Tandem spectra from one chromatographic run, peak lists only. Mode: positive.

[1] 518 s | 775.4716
{775.470 <100%>; 463.320 <5%>; 773.473 <5%>; 773.529 <3%>; 300.290 <3%>; 139.038 <3%>; 365.136 <2%>; 294.239 <2%>; 773.375 <2%>; 535.303 <2%>}

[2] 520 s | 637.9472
{325.198 <100%>; 337.104 <45%>; 115.075 <25%>; 338.104 <12%>; 635.406 <11%>; 412.357 <8%>; 231.155 <8%>; 233.173 <8%>; 326.210 <7%>; 271.189 <7%>}

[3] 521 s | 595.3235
{180.988 <100%>; 262.996 <92%>; 234.999 <29%>; 237.050 <25%>; 244.982 <24%>; 199.001 <24%>; 319.054 <19%>; 162.978 <15%>; 263.993 <15%>; 449.196 <12%>}

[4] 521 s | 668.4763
{665.438 <100%>; 365.135 <75%>; 117.090 <50%>; 233.172 <43%>; 283.263 <42%>; 325.198 <40%>; 175.131 <28%>; 666.442 <28%>; 366.138 <25%>; 668.471 <16%>}

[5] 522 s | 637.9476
{325.197 <100%>; 337.103 <81%>; 338.107 <27%>; 283.263 <17%>; 115.074 <17%>; 625.474 <14%>; 326.205 <14%>; 635.430 <14%>; 89.060 <12%>; 117.092 <12%>}

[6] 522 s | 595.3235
{180.989 <100%>; 262.996 <35%>; 162.980 <29%>; 99.010 <19%>; 199.001 <18%>; 283.264 <17%>; 173.080 <15%>; 235.000 <15%>; 237.052 <15%>; 155.068 <14%>}

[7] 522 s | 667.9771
{665.439 <100%>; 365.134 <98%>; 175.132 <94%>; 325.198 <71%>; 233.174 <52%>; 117.090 <50%>; 291.217 <43%>; 666.428 <42%>; 389.251 <31%>; 283.261 <31%>}

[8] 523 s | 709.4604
{365.135 <100%>; 709.462 <94%>; 337.107 <18%>; 366.140 <13%>; 357.254 <9%>; 401.288 <7%>; 277.214 <6%>; 163.112 <6%>; 707.479 <5%>; 395.363 <5%>}

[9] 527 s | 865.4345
{551.319 <100%>; 552.319 <36%>; 863.523 <19%>; 553.326 <9%>; 863.592 <7%>; 863.659 <3%>; 862.552 <3%>; 439.284 <3%>; 815.559 <2%>; 477.246 <2%>}

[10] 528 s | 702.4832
{702.482 <100%>; 687.486 <12%>; 310.281 <9%>; 496.329 <8%>; 157.121 <8%>; 365.138 <7%>; 141.162 <5%>; 227.128 <5%>; 309.276 <5%>; 117.092 <4%>}

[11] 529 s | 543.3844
{251.054 <100%>; 543.381 <73%>; 223.058 <60%>; 269.063 <36%>; 179.069 <20%>; 177.055 <19%>; 279.122 <18%>; 541.412 <11%>; 325.131 <10%>; 207.067 <9%>}

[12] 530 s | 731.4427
{731.444 <100%>; 729.512 <8%>; 184.073 <7%>; 729.442 <6%>; 227.125 <6%>; 727.523 <5%>; 562.357 <5%>; 107.085 <4%>; 338.105 <4%>; 97.102 <4%>}

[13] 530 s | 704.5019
{365.136 <100%>; 687.481 <85%>; 701.485 <65%>; 702.479 <53%>; 688.485 <24%>; 117.095 <23%>; 233.175 <20%>; 704.492 <18%>; 689.508 <11%>; 261.112 <10%>}

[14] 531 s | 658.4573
{658.456 <100%>; 115.074 <7%>; 277.228 <5%>; 643.473 <5%>; 655.450 <4%>; 311.279 <3%>; 273.238 <3%>; 375.193 <3%>; 643.439 <3%>; 387.231 <3%>}

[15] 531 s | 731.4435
{731.445 <100%>; 184.072 <8%>; 729.501 <5%>; 311.296 <5%>; 729.458 <4%>; 337.105 <4%>; 729.406 <3%>; 127.151 <3%>; 365.132 <3%>; 419.305 <3%>}

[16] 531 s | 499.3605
{497.358 <100%>; 496.377 <39%>; 338.258 <38%>; 129.092 <38%>; 223.153 <35%>; 261.108 <31%>; 183.097 <30%>; 139.111 <28%>; 164.918 <28%>; 187.100 <28%>}

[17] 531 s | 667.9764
{665.434 <100%>; 365.138 <51%>; 666.441 <40%>; 325.197 <27%>; 115.076 <14%>; 366.139 <11%>; 175.131 <7%>; 326.197 <6%>; 563.380 <5%>; 234.179 <5%>}

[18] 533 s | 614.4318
{614.429 <100%>; 337.103 <7%>; 317.173 <7%>; 311.283 <5%>; 599.442 <4%>; 135.118 <4%>; 255.120 <3%>; 193.014 <3%>; 395.131 <3%>; 321.061 <2%>}

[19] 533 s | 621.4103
{621.408 <100%>; 357.261 <16%>; 619.438 <15%>; 141.091 <9%>; 267.089 <9%>; 619.305 <8%>; 521.273 <8%>; 293.213 <8%>; 618.419 <7%>; 323.091 <7%>}

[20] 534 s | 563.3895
{309.277 <100%>; 207.134 <75%>; 310.281 <28%>; 207.098 <18%>; 251.124 <14%>; 267.154 <12%>; 249.144 <8%>; 165.087 <6%>; 266.147 <5%>; 252.130 <5%>}

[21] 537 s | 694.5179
{175.132 <100%>; 117.090 <72%>; 291.215 <56%>; 233.174 <51%>; 309.280 <29%>; 337.105 <24%>; 407.291 <22%>; 349.260 <19%>; 505.335 <16%>; 389.246 <13%>}

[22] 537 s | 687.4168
{687.417 <100%>; 685.473 <13%>; 175.133 <7%>; 526.453 <5%>; 447.291 <4%>; 505.332 <4%>; 133.084 <3%>; 283.188 <3%>; 233.169 <3%>; 684.475 <3%>}

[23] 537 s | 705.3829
{705.379 <100%>; 365.134 <53%>; 687.480 <12%>; 702.478 <12%>; 703.434 <11%>; 366.139 <11%>; 649.313 <10%>; 351.066 <9%>; 133.085 <8%>; 177.113 <7%>}

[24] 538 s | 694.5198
{175.132 <100%>; 233.174 <89%>; 117.091 <85%>; 291.215 <27%>; 157.121 <25%>; 234.178 <23%>; 447.298 <19%>; 186.125 <17%>; 389.252 <17%>; 407.299 <16%>}

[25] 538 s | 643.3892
{643.391 <100%>; 337.098 <7%>; 297.283 <7%>; 298.286 <7%>; 313.016 <6%>; 641.448 <6%>; 295.003 <6%>; 295.086 <4%>; 331.028 <4%>; 249.001 <4%>}

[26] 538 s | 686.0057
{117.092 <100%>; 175.131 <86%>; 233.171 <59%>; 349.053 <50%>; 157.121 <46%>; 349.257 <40%>; 291.210 <31%>; 177.109 <29%>; 107.083 <28%>; 683.506 <27%>}

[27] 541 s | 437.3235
{437.320 <100%>; 187.144 <13%>; 135.080 <9%>; 435.258 <9%>; 95.088 <9%>; 131.084 <9%>; 123.079 <8%>; 139.075 <8%>; 175.149 <8%>; 251.195 <8%>}

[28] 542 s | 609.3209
{609.320 <100%>; 479.259 <55%>; 327.227 <53%>; 309.277 <46%>; 553.263 <36%>; 310.286 <24%>; 508.255 <16%>; 606.400 <12%>; 414.376 <11%>; 396.366 <11%>}

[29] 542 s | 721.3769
{721.374 <100%>; 337.105 <7%>; 621.320 <6%>; 177.113 <6%>; 291.230 <5%>; 719.455 <5%>; 439.344 <4%>; 540.463 <4%>; 702.483 <4%>; 270.076 <4%>}

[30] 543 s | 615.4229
{615.421 <100%>; 337.102 <46%>; 317.170 <31%>; 613.434 <27%>; 285.021 <16%>; 267.082 <10%>; 257.023 <10%>; 319.181 <9%>; 612.365 <8%>; 255.016 <8%>}

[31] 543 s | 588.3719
{237.002 <100%>; 209.008 <55%>; 255.012 <50%>; 190.996 <20%>; 238.004 <14%>; 165.019 <8%>; 311.076 <7%>; 210.012 <5%>; 239.009 <4%>; 181.013 <4%>}

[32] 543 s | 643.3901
{643.388 <100%>; 267.013 <32%>; 313.016 <15%>; 365.133 <13%>; 641.456 <12%>; 249.002 <10%>; 337.104 <9%>; 285.020 <7%>; 338.105 <6%>; 640.437 <6%>}

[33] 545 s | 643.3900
{643.387 <100%>; 267.012 <27%>; 313.016 <18%>; 365.137 <15%>; 641.464 <15%>; 249.002 <8%>; 297.279 <8%>; 337.101 <6%>; 227.120 <6%>; 264.993 <6%>}

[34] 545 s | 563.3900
{207.134 <100%>; 251.125 <52%>; 207.098 <25%>; 325.197 <20%>; 309.278 <20%>; 265.140 <19%>; 265.253 <16%>; 267.155 <15%>; 561.407 <12%>; 153.051 <11%>}

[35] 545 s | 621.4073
{621.410 <100%>; 337.101 <76%>; 313.235 <29%>; 239.020 <18%>; 357.266 <15%>; 338.107 <14%>; 184.072 <13%>; 619.403 <12%>; 257.028 <10%>; 323.155 <10%>}

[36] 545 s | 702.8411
{425.142 <100%>; 687.481 <93%>; 423.128 <60%>; 699.972 <57%>; 481.204 <48%>; 700.475 <47%>; 175.132 <47%>; 367.069 <39%>; 479.195 <37%>; 699.481 <36%>}

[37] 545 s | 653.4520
{337.104 <100%>; 651.336 <28%>; 338.105 <27%>; 651.453 <6%>; 233.174 <6%>; 87.047 <6%>; 309.279 <5%>; 177.108 <4%>; 653.446 <4%>; 313.310 <4%>}

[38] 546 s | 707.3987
{365.134 <100%>; 705.380 <90%>; 707.398 <77%>; 366.135 <26%>; 705.489 <24%>; 705.443 <23%>; 337.103 <17%>; 651.329 <11%>; 195.122 <10%>; 649.316 <10%>}

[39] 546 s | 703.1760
{425.140 <100%>; 701.427 <95%>; 365.131 <72%>; 687.477 <70%>; 369.082 <66%>; 699.471 <61%>; 175.133 <60%>; 377.324 <56%>; 367.063 <47%>; 423.125 <45%>}

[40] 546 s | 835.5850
{833.518 <100%>; 133.085 <50%>; 177.115 <37%>; 833.590 <36%>; 524.362 <32%>; 509.410 <31%>; 523.351 <28%>; 117.088 <20%>; 353.232 <17%>; 521.315 <17%>}

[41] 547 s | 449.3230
{449.324 <100%>; 149.131 <12%>; 109.102 <9%>; 244.169 <9%>; 187.147 <9%>; 155.104 <9%>; 170.161 <8%>; 168.062 <8%>; 143.084 <8%>; 327.298 <8%>}

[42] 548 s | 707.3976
{707.395 <100%>; 365.135 <94%>; 705.378 <47%>; 317.006 <23%>; 366.136 <20%>; 337.105 <19%>; 705.503 <17%>; 705.450 <12%>; 496.831 <11%>; 133.088 <11%>}

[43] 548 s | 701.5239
{699.451 <100%>; 698.967 <78%>; 175.133 <71%>; 117.091 <68%>; 115.075 <51%>; 698.466 <49%>; 351.069 <46%>; 425.148 <46%>; 367.070 <43%>; 679.470 <41%>}

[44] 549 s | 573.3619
{257.027 <100%>; 165.018 <23%>; 239.019 <19%>; 183.029 <19%>; 211.025 <13%>; 193.013 <9%>; 571.388 <9%>; 275.038 <6%>; 337.106 <6%>; 139.034 <5%>}

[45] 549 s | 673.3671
{673.367 <100%>; 407.204 <55%>; 408.203 <15%>; 617.300 <14%>; 487.173 <8%>; 543.231 <8%>; 499.242 <4%>; 149.064 <4%>; 275.091 <4%>; 293.026 <4%>}

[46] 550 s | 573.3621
{257.028 <100%>; 211.024 <24%>; 183.029 <24%>; 171.030 <21%>; 239.018 <16%>; 258.029 <11%>; 167.034 <8%>; 243.012 <7%>; 229.034 <5%>; 365.130 <5%>}

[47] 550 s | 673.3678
{673.369 <100%>; 407.203 <44%>; 408.202 <12%>; 617.301 <10%>; 618.310 <6%>; 443.180 <3%>; 543.225 <3%>; 227.127 <3%>; 671.519 <3%>; 395.095 <3%>}

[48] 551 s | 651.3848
{278.990 <100%>; 337.105 <71%>; 335.050 <24%>; 207.002 <22%>; 297.000 <18%>; 338.108 <15%>; 232.986 <15%>; 353.058 <11%>; 279.994 <11%>; 409.123 <9%>}

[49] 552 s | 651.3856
{278.989 <100%>; 337.103 <50%>; 297.001 <24%>; 207.004 <19%>; 232.984 <19%>; 335.052 <15%>; 409.126 <15%>; 263.065 <13%>; 353.063 <9%>; 251.002 <9%>}

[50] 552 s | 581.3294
{581.327 <100%>; 305.146 <15%>; 479.258 <14%>; 295.076 <13%>; 175.098 <11%>; 163.113 <11%>; 245.027 <11%>; 159.112 <10%>; 207.098 <9%>; 167.140 <9%>}

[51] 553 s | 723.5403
{117.091 <100%>; 175.132 <88%>; 233.173 <79%>; 291.216 <37%>; 157.121 <36%>; 542.433 <30%>; 721.374 <29%>; 186.124 <26%>; 407.298 <25%>; 447.290 <23%>}

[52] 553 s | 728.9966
{728.997 <100%>; 233.173 <27%>; 389.250 <24%>; 175.133 <21%>; 726.515 <20%>; 447.292 <17%>; 186.123 <17%>; 563.377 <16%>; 726.023 <15%>; 505.332 <14%>}

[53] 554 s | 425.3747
{180.988 <100%>; 135.116 <82%>; 121.105 <80%>; 184.206 <79%>; 284.330 <78%>; 152.991 <62%>; 119.085 <60%>; 187.150 <60%>; 111.080 <60%>; 201.161 <57%>}

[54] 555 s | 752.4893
{752.485 <100%>; 750.004 <37%>; 750.516 <33%>; 421.348 <24%>; 133.084 <19%>; 749.527 <17%>; 177.110 <13%>; 283.171 <13%>; 749.481 <12%>; 175.098 <11%>}

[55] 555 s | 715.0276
{175.132 <100%>; 556.458 <71%>; 117.092 <47%>; 233.175 <45%>; 712.543 <36%>; 115.077 <31%>; 712.421 <24%>; 306.281 <23%>; 157.125 <20%>; 503.346 <19%>}

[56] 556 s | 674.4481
{305.064 <100%>; 323.075 <76%>; 379.138 <45%>; 277.071 <42%>; 407.203 <34%>; 435.203 <28%>; 333.129 <26%>; 295.081 <21%>; 251.127 <15%>; 365.136 <14%>}

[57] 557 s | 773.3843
{773.381 <100%>; 177.111 <17%>; 133.085 <16%>; 201.172 <15%>; 769.548 <14%>; 592.495 <14%>; 770.498 <13%>; 184.074 <13%>; 415.250 <12%>; 110.068 <11%>}

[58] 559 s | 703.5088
{540.460 <100%>; 133.085 <82%>; 175.134 <39%>; 703.510 <39%>; 177.114 <35%>; 701.521 <32%>; 233.175 <31%>; 701.446 <26%>; 341.337 <23%>; 421.237 <22%>}

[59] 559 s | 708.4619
{708.463 <100%>; 365.137 <50%>; 706.491 <19%>; 706.391 <19%>; 705.387 <17%>; 175.131 <16%>; 254.143 <16%>; 705.981 <12%>; 706.161 <12%>; 143.105 <11%>}

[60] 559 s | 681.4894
{679.401 <100%>; 365.138 <83%>; 133.086 <82%>; 679.445 <58%>; 177.110 <55%>; 401.216 <50%>; 337.105 <47%>; 366.139 <27%>; 271.080 <25%>; 203.126 <23%>}

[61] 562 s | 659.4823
{177.112 <100%>; 133.085 <60%>; 657.494 <35%>; 341.338 <32%>; 221.136 <25%>; 659.481 <24%>; 657.409 <24%>; 89.062 <20%>; 283.174 <20%>; 439.190 <19%>}

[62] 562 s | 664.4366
{664.439 <100%>; 662.466 <17%>; 365.132 <13%>; 293.116 <12%>; 661.958 <12%>; 133.082 <10%>; 349.169 <8%>; 377.210 <8%>; 188.105 <8%>; 143.105 <7%>}

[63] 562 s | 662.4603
{133.084 <100%>; 177.112 <82%>; 662.461 <40%>; 221.139 <36%>; 283.173 <26%>; 219.123 <26%>; 659.450 <25%>; 341.332 <23%>; 293.116 <23%>; 353.211 <23%>}

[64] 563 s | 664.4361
{664.438 <100%>; 365.132 <12%>; 232.125 <9%>; 662.460 <8%>; 143.109 <8%>; 221.136 <8%>; 133.082 <8%>; 377.218 <7%>; 661.519 <6%>; 661.435 <6%>}

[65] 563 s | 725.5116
{723.402 <100%>; 115.074 <74%>; 175.132 <55%>; 723.482 <46%>; 233.175 <42%>; 585.421 <36%>; 725.510 <35%>; 185.112 <29%>; 586.411 <26%>; 214.143 <25%>}

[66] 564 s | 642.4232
{642.421 <100%>; 133.088 <13%>; 639.951 <8%>; 639.434 <7%>; 166.090 <7%>; 169.202 <7%>; 571.411 <5%>; 311.197 <5%>; 211.169 <5%>; 337.093 <5%>}

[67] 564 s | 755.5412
{175.132 <100%>; 184.073 <99%>; 117.092 <80%>; 233.174 <71%>; 755.549 <63%>; 157.121 <43%>; 389.249 <36%>; 753.551 <35%>; 186.124 <32%>; 291.218 <31%>}

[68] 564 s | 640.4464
{177.111 <100%>; 133.085 <83%>; 283.174 <61%>; 640.446 <53%>; 157.122 <48%>; 337.099 <46%>; 311.222 <42%>; 117.089 <35%>; 221.136 <34%>; 178.109 <33%>}

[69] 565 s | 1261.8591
{1261.860 <100%>; 1257.904 <15%>; 1256.887 <7%>; 1258.906 <6%>; 87.045 <6%>; 579.437 <5%>; 1256.959 <5%>; 118.073 <5%>; 441.260 <5%>; 781.508 <5%>}

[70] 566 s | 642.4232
{642.420 <100%>; 311.217 <22%>; 639.491 <14%>; 211.179 <13%>; 640.446 <13%>; 117.091 <12%>; 325.194 <11%>; 293.212 <9%>; 283.173 <9%>; 640.526 <9%>}

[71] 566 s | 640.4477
{133.084 <100%>; 293.207 <78%>; 311.217 <77%>; 211.167 <60%>; 325.197 <55%>; 89.059 <54%>; 283.179 <53%>; 221.136 <51%>; 337.101 <48%>; 637.450 <44%>}

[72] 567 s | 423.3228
{180.988 <100%>; 133.104 <51%>; 162.977 <46%>; 152.995 <43%>; 284.325 <34%>; 137.133 <24%>; 198.990 <24%>; 171.112 <24%>; 123.080 <22%>; 312.365 <21%>}

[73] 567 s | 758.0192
{758.017 <100%>; 184.073 <61%>; 186.123 <38%>; 117.092 <31%>; 233.174 <26%>; 175.133 <25%>; 755.556 <22%>; 621.413 <21%>; 447.291 <21%>; 679.460 <17%>}

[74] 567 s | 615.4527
{615.446 <100%>; 613.459 <38%>; 133.089 <27%>; 177.109 <24%>; 117.090 <18%>; 483.279 <11%>; 613.396 <11%>; 425.339 <10%>; 353.217 <9%>; 427.348 <9%>}

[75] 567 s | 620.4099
{620.405 <100%>; 618.440 <16%>; 617.440 <14%>; 177.114 <13%>; 207.131 <11%>; 291.191 <11%>; 535.449 <11%>; 200.125 <8%>; 221.137 <8%>; 114.097 <8%>}

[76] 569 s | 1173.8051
{1173.813 <100%>; 1169.852 <24%>; 1170.855 <9%>; 1168.867 <8%>; 1171.840 <6%>; 1168.812 <6%>; 133.087 <5%>; 309.187 <5%>; 706.423 <4%>; 253.306 <4%>}

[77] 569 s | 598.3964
{598.397 <100%>; 177.110 <12%>; 283.177 <8%>; 133.086 <8%>; 596.452 <8%>; 455.331 <6%>; 135.100 <6%>; 595.442 <6%>; 281.019 <6%>; 254.149 <6%>}

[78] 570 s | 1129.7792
{1129.777 <100%>; 1125.826 <14%>; 133.087 <6%>; 1126.848 <6%>; 1124.846 <6%>; 175.094 <4%>; 705.379 <4%>; 117.087 <4%>; 441.275 <3%>; 1126.791 <3%>}

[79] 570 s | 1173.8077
{1173.802 <100%>; 1170.868 <21%>; 1169.842 <16%>; 1168.827 <11%>; 133.084 <9%>; 309.203 <7%>; 253.291 <6%>; 806.474 <6%>; 1170.810 <6%>; 949.717 <6%>}

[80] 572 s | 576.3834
{576.386 <100%>; 89.061 <18%>; 574.401 <12%>; 143.110 <10%>; 179.113 <9%>; 573.405 <9%>; 295.189 <8%>; 239.148 <8%>; 201.168 <7%>; 134.054 <7%>}

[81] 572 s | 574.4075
{572.417 <100%>; 571.413 <94%>; 133.083 <24%>; 177.110 <23%>; 554.429 <18%>; 188.104 <17%>; 217.116 <15%>; 337.100 <15%>; 261.108 <13%>; 283.177 <13%>}

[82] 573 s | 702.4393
{295.008 <100%>; 313.018 <86%>; 369.078 <24%>; 249.002 <19%>; 296.011 <15%>; 267.012 <15%>; 223.024 <15%>; 702.448 <12%>; 425.140 <10%>; 314.023 <8%>}

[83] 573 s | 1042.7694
{175.135 <100%>; 117.091 <83%>; 233.176 <61%>; 1038.777 <50%>; 291.214 <47%>; 621.425 <35%>; 157.121 <34%>; 349.262 <33%>; 224.167 <28%>; 244.164 <26%>}

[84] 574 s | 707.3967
{707.396 <100%>; 651.334 <17%>; 577.262 <8%>; 652.337 <7%>; 705.382 <4%>; 315.027 <4%>; 365.131 <4%>; 313.016 <4%>; 295.007 <4%>; 297.012 <3%>}

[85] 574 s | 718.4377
{423.200 <100%>; 367.140 <41%>; 323.146 <40%>; 264.997 <40%>; 337.102 <36%>; 311.002 <33%>; 227.127 <33%>; 497.280 <32%>; 424.206 <28%>; 237.003 <27%>}

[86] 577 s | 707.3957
{707.395 <100%>; 333.036 <13%>; 651.333 <13%>; 389.102 <5%>; 365.133 <3%>; 652.335 <3%>; 315.030 <3%>; 577.269 <3%>; 334.036 <3%>; 705.455 <3%>}

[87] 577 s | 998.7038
{998.701 <100%>; 994.744 <13%>; 995.756 <8%>; 993.744 <7%>; 133.086 <7%>; 995.676 <7%>; 996.742 <6%>; 695.384 <6%>; 177.111 <5%>; 178.116 <5%>}

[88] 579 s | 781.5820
{233.174 <100%>; 175.133 <86%>; 779.453 <81%>; 117.089 <73%>; 184.072 <65%>; 291.216 <49%>; 781.573 <40%>; 157.123 <37%>; 779.521 <35%>; 778.543 <33%>}

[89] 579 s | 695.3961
{695.398 <100%>; 693.455 <23%>; 693.384 <12%>; 621.322 <10%>; 593.329 <8%>; 693.524 <7%>; 566.261 <7%>; 229.033 <7%>; 692.459 <6%>; 151.109 <6%>}

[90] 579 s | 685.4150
{297.023 <100%>; 315.035 <63%>; 295.008 <54%>; 249.003 <33%>; 225.039 <29%>; 267.013 <28%>; 313.016 <28%>; 207.033 <18%>; 223.021 <17%>; 298.026 <14%>}

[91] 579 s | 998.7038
{998.709 <100%>; 133.087 <29%>; 178.114 <17%>; 695.397 <16%>; 995.729 <15%>; 709.412 <13%>; 113.132 <12%>; 123.125 <12%>; 395.273 <12%>; 575.388 <12%>}

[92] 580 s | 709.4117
{709.411 <100%>; 707.396 <47%>; 653.353 <9%>; 651.332 <6%>; 579.278 <5%>; 654.358 <3%>; 652.337 <3%>; 365.137 <3%>; 577.262 <3%>; 315.033 <2%>}

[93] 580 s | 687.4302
{297.022 <100%>; 315.033 <90%>; 301.018 <19%>; 251.017 <15%>; 225.039 <13%>; 371.091 <13%>; 295.007 <10%>; 298.030 <10%>; 316.037 <9%>; 269.029 <9%>}

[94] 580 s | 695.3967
{695.396 <100%>; 693.459 <11%>; 621.322 <10%>; 639.339 <8%>; 593.329 <8%>; 594.319 <8%>; 692.478 <7%>; 379.355 <6%>; 521.280 <4%>; 639.299 <4%>}

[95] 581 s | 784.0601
{233.173 <100%>; 175.132 <70%>; 117.091 <67%>; 784.060 <56%>; 184.073 <48%>; 186.124 <47%>; 447.296 <43%>; 291.215 <41%>; 215.145 <40%>; 244.162 <38%>}

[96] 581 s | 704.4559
{315.034 <100%>; 297.023 <97%>; 371.096 <27%>; 295.008 <23%>; 313.019 <17%>; 316.037 <15%>; 225.038 <15%>; 427.158 <15%>; 267.013 <13%>; 298.027 <12%>}

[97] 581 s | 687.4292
{297.024 <100%>; 315.033 <88%>; 225.040 <23%>; 371.095 <20%>; 298.029 <13%>; 269.030 <13%>; 251.018 <12%>; 316.038 <9%>; 211.020 <9%>; 687.429 <8%>}

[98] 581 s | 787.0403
{787.039 <100%>; 784.575 <50%>; 184.072 <43%>; 447.290 <32%>; 175.134 <24%>; 505.333 <21%>; 186.123 <20%>; 117.092 <20%>; 389.249 <18%>; 563.376 <17%>}

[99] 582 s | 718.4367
{423.201 <100%>; 323.147 <49%>; 497.271 <38%>; 424.202 <33%>; 239.091 <32%>; 367.140 <29%>; 311.076 <22%>; 525.270 <19%>; 397.221 <17%>; 267.085 <17%>}

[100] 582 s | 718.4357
{423.198 <100%>; 367.138 <47%>; 239.090 <44%>; 323.148 <41%>; 397.221 <28%>; 295.153 <28%>; 497.268 <28%>; 311.071 <26%>; 424.202 <24%>; 255.013 <23%>}

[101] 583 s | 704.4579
{297.022 <100%>; 315.033 <89%>; 313.017 <27%>; 295.008 <26%>; 371.095 <17%>; 333.040 <15%>; 249.002 <14%>; 337.105 <13%>; 267.013 <11%>; 427.157 <11%>}

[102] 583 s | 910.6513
{910.654 <100%>; 520.366 <27%>; 519.360 <25%>; 908.678 <18%>; 908.581 <15%>; 337.099 <13%>; 907.674 <13%>; 135.091 <13%>; 385.172 <12%>; 89.063 <12%>}

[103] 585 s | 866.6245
{866.626 <100%>; 478.362 <18%>; 477.352 <15%>; 133.084 <14%>; 365.139 <8%>; 277.216 <7%>; 163.072 <7%>; 521.357 <7%>; 227.126 <6%>; 479.358 <6%>}

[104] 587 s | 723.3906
{723.392 <100%>; 667.329 <19%>; 668.328 <7%>; 593.259 <7%>; 611.269 <7%>; 669.338 <3%>; 721.405 <2%>; 521.281 <2%>; 721.492 <2%>; 425.204 <2%>}

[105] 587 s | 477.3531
{477.353 <100%>; 127.113 <4%>; 149.131 <4%>; 123.115 <3%>; 165.131 <3%>; 87.043 <2%>; 142.084 <2%>; 190.173 <2%>; 171.135 <2%>; 462.359 <2%>}

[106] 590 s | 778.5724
{778.568 <100%>; 175.132 <41%>; 233.173 <28%>; 115.075 <25%>; 157.121 <23%>; 291.213 <23%>; 117.090 <20%>; 349.254 <18%>; 365.138 <17%>; 337.107 <15%>}

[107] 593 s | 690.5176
{690.517 <100%>; 339.324 <7%>; 688.497 <6%>; 275.202 <6%>; 433.235 <5%>; 195.138 <4%>; 165.122 <4%>; 93.067 <4%>; 186.125 <4%>; 687.432 <4%>}

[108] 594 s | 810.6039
{808.688 <100%>; 175.133 <91%>; 233.171 <78%>; 117.091 <73%>; 810.599 <66%>; 291.218 <66%>; 283.259 <58%>; 505.328 <48%>; 447.291 <45%>; 157.123 <36%>}

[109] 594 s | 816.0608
{816.058 <100%>; 813.616 <60%>; 186.126 <34%>; 215.145 <31%>; 233.175 <31%>; 175.135 <29%>; 679.460 <29%>; 813.081 <28%>; 814.084 <27%>; 447.293 <26%>}

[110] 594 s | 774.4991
{367.066 <100%>; 772.016 <98%>; 451.196 <65%>; 771.509 <48%>; 772.515 <40%>; 368.069 <29%>; 479.191 <24%>; 321.056 <23%>; 349.058 <23%>; 339.065 <23%>}

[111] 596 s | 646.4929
{646.494 <100%>; 643.446 <13%>; 337.106 <12%>; 644.495 <10%>; 643.490 <10%>; 291.189 <10%>; 165.049 <9%>; 98.986 <8%>; 111.085 <8%>; 123.113 <7%>}

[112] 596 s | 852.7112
{283.262 <100%>; 284.269 <17%>; 852.714 <16%>; 309.242 <13%>; 849.531 <7%>; 365.133 <6%>; 816.051 <6%>; 181.121 <6%>; 177.112 <6%>; 849.611 <5%>}

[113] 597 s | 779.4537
{779.453 <100%>; 777.589 <7%>; 777.443 <6%>; 323.255 <5%>; 365.133 <5%>; 597.488 <4%>; 777.516 <4%>; 184.070 <4%>; 776.465 <4%>; 337.098 <4%>}

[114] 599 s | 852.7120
{283.263 <100%>; 852.718 <31%>; 284.264 <18%>; 133.088 <11%>; 816.051 <9%>; 815.566 <8%>; 850.553 <8%>; 165.087 <7%>; 277.214 <7%>; 227.127 <7%>}

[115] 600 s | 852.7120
{283.261 <100%>; 852.711 <29%>; 284.266 <22%>; 537.338 <12%>; 688.600 <9%>; 816.065 <9%>; 652.583 <7%>; 534.388 <7%>; 279.230 <7%>; 815.582 <7%>}

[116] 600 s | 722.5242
{719.471 <100%>; 283.262 <81%>; 175.131 <54%>; 117.090 <47%>; 720.480 <37%>; 720.623 <32%>; 186.123 <31%>; 505.336 <26%>; 621.416 <26%>; 284.269 <24%>}

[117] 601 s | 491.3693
{491.366 <100%>; 489.307 <14%>; 145.105 <7%>; 209.119 <7%>; 123.079 <7%>; 184.901 <6%>; 489.369 <6%>; 235.140 <6%>; 121.099 <5%>; 177.086 <5%>}

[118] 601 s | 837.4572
{837.463 <100%>; 309.280 <51%>; 835.471 <17%>; 533.378 <14%>; 310.280 <12%>; 834.696 <10%>; 835.592 <10%>; 117.095 <8%>; 534.374 <8%>; 833.624 <7%>}

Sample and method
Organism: Homo sapiens
Acquired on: maXis
Study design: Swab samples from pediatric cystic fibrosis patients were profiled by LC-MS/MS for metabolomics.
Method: maXis LC-MS/MS
Clinical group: pediatric cystic fibrosis
Dataset: Pediatric CF samples
